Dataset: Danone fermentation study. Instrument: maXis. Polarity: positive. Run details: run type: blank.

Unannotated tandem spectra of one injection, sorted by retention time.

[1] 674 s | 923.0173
923.0051 (100), 921.4173 (5), 867.7141 (7), 840.4890 (5), 823.0399 (5), 797.2348 (5), 791.0025 (8), 789.9918 (47), 789.9178 (10), 780.8732 (7), 698.0203 (5), 678.9834 (6), 678.5124 (6), 677.9752 (38), 676.6525 (6), 657.9708 (7), 651.2697 (5), 635.9476 (5), 565.9608 (20), 563.9590 (6), 562.0764 (5), 546.8748 (9), 501.9391 (6), 451.9663 (10), 433.9467 (8), 360.9308 (6), 337.1123 (8), 321.9290 (16), 294.9338 (5), 264.8551 (6), 256.9691 (7), 248.9149 (5), 247.9335 (18), 246.9180 (13), 238.9555 (5), 153.9821 (6)

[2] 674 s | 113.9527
108.9572 (30), 100.9431 (18), 90.9476 (100)

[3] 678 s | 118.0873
118.0854 (100), 112.9779 (11), 108.9553 (8), 104.9345 (10), 94.9419 (19), 91.0554 (6), 87.0047 (12), 82.9544 (8), 76.9311 (20)

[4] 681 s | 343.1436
336.8508 (6), 332.9214 (5), 318.8657 (6), 315.0828 (10), 314.8877 (5), 307.8900 (5), 307.8400 (6), 300.8855 (4), 297.8799 (6), 292.8732 (5), 287.9026 (4), 286.8599 (8), 285.8919 (8), 281.8961 (11), 277.8574 (5), 274.8860 (5), 267.9038 (6), 265.8902 (6), 262.8800 (5), 256.8518 (9), 251.8346 (5), 232.8913 (6), 230.8563 (5), 180.9748 (6), 164.0773 (10), 163.9619 (5), 163.0742 (100), 163.0084 (6), 136.9279 (7), 136.9063 (6), 113.1068 (6), 106.0359 (7), 105.0328 (26)

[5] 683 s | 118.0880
118.0865 (100), 113.9623 (5), 108.0204 (4), 107.0218 (7), 96.9929 (6), 96.0106 (10), 94.9413 (9), 90.9479 (8), 77.9320 (5), 76.9354 (12)

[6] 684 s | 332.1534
268.8918 (14), 150.0627 (7), 149.0590 (100), 105.0326 (10)

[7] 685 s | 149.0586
149.0598 (100), 140.9511 (5), 135.1037 (3), 134.0966 (6), 133.9555 (3), 122.0166 (3), 105.0351 (15), 88.9514 (3)

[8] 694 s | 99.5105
97.0279 (15), 96.0097 (100), 90.9479 (6), 89.0016 (10), 87.0039 (64)

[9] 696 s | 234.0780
229.9411 (25), 228.9580 (56), 220.8981 (32), 217.0991 (41), 215.0277 (38), 213.9475 (53), 211.9447 (100), 208.9430 (26), 202.9367 (42), 201.9276 (49), 199.9236 (34), 193.9306 (26), 188.9213 (42), 184.0750 (47), 151.0796 (51), 105.0353 (59)

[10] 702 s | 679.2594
675.7244 (5), 627.4288 (8), 600.4905 (7), 591.9049 (10), 582.4274 (7), 573.7504 (6), 573.6416 (8), 539.2579 (9), 538.6738 (12), 533.6924 (5), 527.8350 (6), 482.6705 (9), 474.7478 (5), 456.7416 (11), 442.8116 (6), 407.0055 (6), 405.0229 (8), 404.8323 (8), 401.1093 (5), 367.1477 (6), 366.1382 (17), 365.1364 (100), 338.2704 (5), 338.1037 (9), 337.1011 (63), 336.3322 (11), 333.9033 (5), 287.8326 (7), 233.9754 (6), 105.0358 (7)

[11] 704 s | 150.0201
135.1080 (9), 134.0996 (8), 132.0022 (24), 122.0938 (11), 122.0214 (20), 105.0337 (100), 93.0692 (10)

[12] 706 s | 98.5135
97.0102 (17), 96.0095 (100), 95.0111 (5), 87.0043 (56), 86.0019 (5)

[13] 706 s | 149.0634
135.1058 (45), 106.0393 (13), 105.9644 (12), 105.0331 (100), 104.0045 (17), 90.9778 (11)

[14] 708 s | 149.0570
149.0596 (100), 144.9821 (3), 135.1051 (7), 124.9805 (5), 119.0670 (2), 105.0331 (24)

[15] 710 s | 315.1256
150.0624 (10), 149.0595 (100), 105.0323 (14)

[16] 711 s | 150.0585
139.9822 (26), 136.1111 (18), 135.0983 (34), 130.9798 (18), 128.9593 (14), 123.9681 (11), 122.0017 (13), 105.0325 (100), 88.0141 (13)

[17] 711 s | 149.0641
140.9483 (5), 135.0964 (5), 132.0012 (12), 125.0214 (8), 120.0791 (8), 107.9700 (6), 106.0379 (17), 105.9658 (6), 105.0321 (100), 104.0114 (6)

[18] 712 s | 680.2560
676.9355 (6), 663.4490 (4), 655.6302 (6), 655.1673 (4), 610.5433 (7), 608.6810 (4), 607.3769 (5), 606.8417 (6), 600.8479 (6), 591.7794 (8), 566.0147 (11), 565.5785 (7), 560.9690 (4), 560.3598 (9), 556.6860 (6), 552.8182 (4), 544.8062 (7), 528.7877 (5), 524.3774 (5), 498.7283 (9), 481.9160 (5), 467.0244 (4), 453.7479 (7), 453.7118 (5), 426.7664 (6), 366.1786 (7), 366.1382 (22), 365.1385 (100), 338.1064 (18), 337.1086 (54), 336.9787 (9), 321.8178 (7), 295.9873 (7), 249.0460 (4)

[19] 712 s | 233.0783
233.0748 (100), 221.9596 (5), 212.8715 (5), 211.9330 (9), 197.0147 (5), 196.9610 (7), 191.0520 (7), 190.9583 (4), 189.0247 (6), 187.9536 (7), 186.9870 (6), 160.9915 (11), 105.0330 (17)

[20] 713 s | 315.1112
150.0631 (14), 149.0593 (100), 105.0335 (14)

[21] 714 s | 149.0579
149.0589 (100), 135.1020 (6), 130.0094 (3), 126.9705 (2), 121.9516 (2), 113.9652 (3), 105.0337 (26), 81.0680 (3)

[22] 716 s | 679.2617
673.5471 (5), 666.4216 (5), 654.5848 (5), 650.6003 (5), 613.8484 (6), 601.7535 (6), 579.9790 (6), 560.7064 (7), 539.8230 (5), 534.8284 (9), 511.0149 (8), 504.2971 (6), 496.0958 (5), 495.2985 (11), 486.8240 (4), 478.9854 (10), 478.8002 (5), 466.2320 (9), 366.1444 (18), 365.7544 (11), 365.1344 (100), 365.0744 (5), 338.1082 (8), 337.1044 (60), 312.9266 (7), 140.0687 (5), 115.0368 (5)

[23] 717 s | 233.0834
233.0801 (100), 218.0713 (8), 213.9775 (7), 209.9537 (6), 209.0624 (14), 198.0325 (4), 197.0143 (4), 194.0599 (5), 193.9341 (6), 190.9305 (5), 187.0939 (8), 185.9584 (7), 181.9305 (4), 179.0056 (4), 172.9526 (4), 170.9163 (4), 105.0341 (11), 85.9643 (7)

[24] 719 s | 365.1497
363.0012 (48), 361.1680 (52), 341.9059 (43), 341.0252 (40), 335.8641 (100), 324.8845 (38), 319.1495 (55), 292.8865 (81), 283.8987 (40), 281.9719 (55), 281.9274 (43), 162.0015 (64), 136.9299 (38), 132.9838 (48)

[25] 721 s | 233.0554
226.9644 (33), 219.0706 (53), 215.9093 (43), 212.9509 (47), 211.9394 (82), 210.9288 (38), 209.0612 (65), 209.0109 (57), 199.1231 (47), 191.9344 (32), 188.9183 (48), 186.9279 (35), 179.0539 (47), 173.1138 (35), 160.9623 (37), 105.0287 (100)

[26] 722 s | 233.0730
230.9593 (29), 217.1015 (74), 215.1289 (21), 215.0632 (21), 215.0235 (100), 211.9401 (67), 209.9483 (26), 209.0622 (30), 206.9160 (36), 198.9967 (33), 197.0061 (88), 190.0014 (36), 183.9282 (26), 178.9933 (25), 176.9901 (32), 173.0530 (42), 167.9495 (28), 167.0097 (25), 163.0010 (30), 114.9683 (30), 106.0363 (26), 105.0334 (80)

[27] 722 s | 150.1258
150.1277 (100), 138.0541 (4), 136.9918 (2), 135.1039 (13), 132.0057 (2), 127.0109 (2), 123.0197 (2), 105.0340 (27), 95.0482 (2)

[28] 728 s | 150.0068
136.1068 (19), 135.1016 (56), 132.0021 (23), 122.0914 (27), 118.8966 (22), 105.0332 (100), 89.9383 (21)

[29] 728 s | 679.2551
620.6879 (8), 603.9293 (6), 589.8879 (4), 580.4333 (5), 572.8469 (4), 543.9330 (5), 537.1767 (4), 523.2734 (6), 519.2770 (4), 405.8812 (6), 366.1418 (18), 365.1383 (100), 365.0523 (4), 338.1069 (11), 337.1050 (34), 243.8199 (6), 163.0707 (4)

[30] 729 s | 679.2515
657.6926 (4), 636.9677 (6), 634.9554 (7), 610.3066 (5), 602.1940 (6), 561.3328 (5), 546.8936 (5), 545.3763 (8), 504.7505 (6), 487.0374 (4), 443.7807 (5), 438.8033 (4), 367.1401 (12), 366.1422 (32), 365.1342 (100), 365.0088 (4), 339.1002 (6), 338.1093 (20), 337.1025 (73), 323.7911 (5), 319.9329 (5), 264.0512 (6), 228.1685 (6), 149.0630 (5), 105.0465 (4)

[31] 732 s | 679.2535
643.4006 (7), 632.7768 (6), 601.9240 (5), 584.9406 (8), 584.1451 (14), 565.8003 (6), 529.7590 (6), 527.1392 (6), 486.6648 (7), 462.1281 (8), 454.7744 (5), 420.7574 (6), 405.0185 (7), 396.8806 (9), 375.0001 (5), 367.1388 (9), 366.1376 (35), 365.1350 (100), 359.2436 (6), 340.8326 (6), 339.1096 (8), 338.1128 (12), 337.1032 (69), 327.2291 (6), 318.9075 (5), 279.8857 (5), 271.0843 (8), 245.9449 (6), 209.0786 (6), 175.9884 (9)

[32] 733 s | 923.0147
923.0120 (100), 897.3648 (4), 803.3213 (4), 790.9981 (10), 789.9918 (48), 738.9210 (4), 678.9800 (8), 677.9754 (42), 657.9774 (12), 655.9709 (5), 625.3315 (5), 566.9713 (8), 565.9603 (15), 563.9814 (5), 545.9549 (5), 543.9695 (5), 453.9442 (6), 451.9452 (4), 433.9438 (6), 431.9392 (9), 341.9376 (6), 340.9273 (4), 322.9210 (4), 321.9317 (10), 320.9200 (4), 319.9293 (8), 299.9295 (9), 292.2808 (5), 291.9297 (6), 269.9393 (4), 258.9585 (4), 247.9312 (18), 245.9360 (5), 234.9588 (4), 232.9212 (4), 227.9090 (5)

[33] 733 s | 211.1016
207.0079 (6), 195.1222 (7), 193.9273 (20), 192.0982 (5), 186.9675 (5), 181.9598 (6), 177.9823 (6), 175.1165 (5), 162.0067 (10), 150.0687 (6), 149.0598 (100), 134.0144 (5), 123.0475 (6), 105.0329 (41), 89.0459 (6), 84.9472 (5)

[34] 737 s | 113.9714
108.9619 (57), 100.9409 (29), 90.9477 (100)

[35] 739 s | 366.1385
366.1420 (100), 349.9469 (18), 320.0726 (10), 305.8981 (8), 301.0658 (15), 286.8495 (22), 266.0063 (9), 265.9073 (11), 261.1152 (9), 248.0732 (14), 244.8814 (18), 243.1027 (19), 226.8877 (8), 213.0540 (11), 199.9345 (13)

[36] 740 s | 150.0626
150.0645 (18), 135.1057 (34), 134.0976 (20), 131.9997 (21), 127.9894 (19), 122.0178 (30), 121.0829 (10), 116.9673 (17), 106.0328 (15), 105.0336 (100)

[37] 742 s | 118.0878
118.0859 (100), 117.9584 (15), 117.0689 (7), 117.0529 (7)

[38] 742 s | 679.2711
656.2065 (5), 602.9559 (4), 602.8647 (8), 590.5397 (6), 457.0553 (4), 437.7668 (4), 418.9810 (5), 398.8182 (4), 366.1446 (27), 365.1354 (100), 365.0854 (7), 363.1661 (4), 339.1200 (5), 338.1024 (7), 337.1020 (47), 292.8110 (5), 193.9863 (5)

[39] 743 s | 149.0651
135.1045 (7), 132.0063 (6), 130.0868 (8), 122.1010 (15), 122.0201 (7), 108.9118 (5), 106.9558 (7), 105.0353 (100), 78.8692 (9)

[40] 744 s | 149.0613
149.0591 (100), 137.9566 (3), 135.1021 (2), 132.0034 (2), 122.0290 (3), 121.9617 (2), 112.0125 (3), 106.0373 (2), 105.0349 (14), 101.0439 (3)
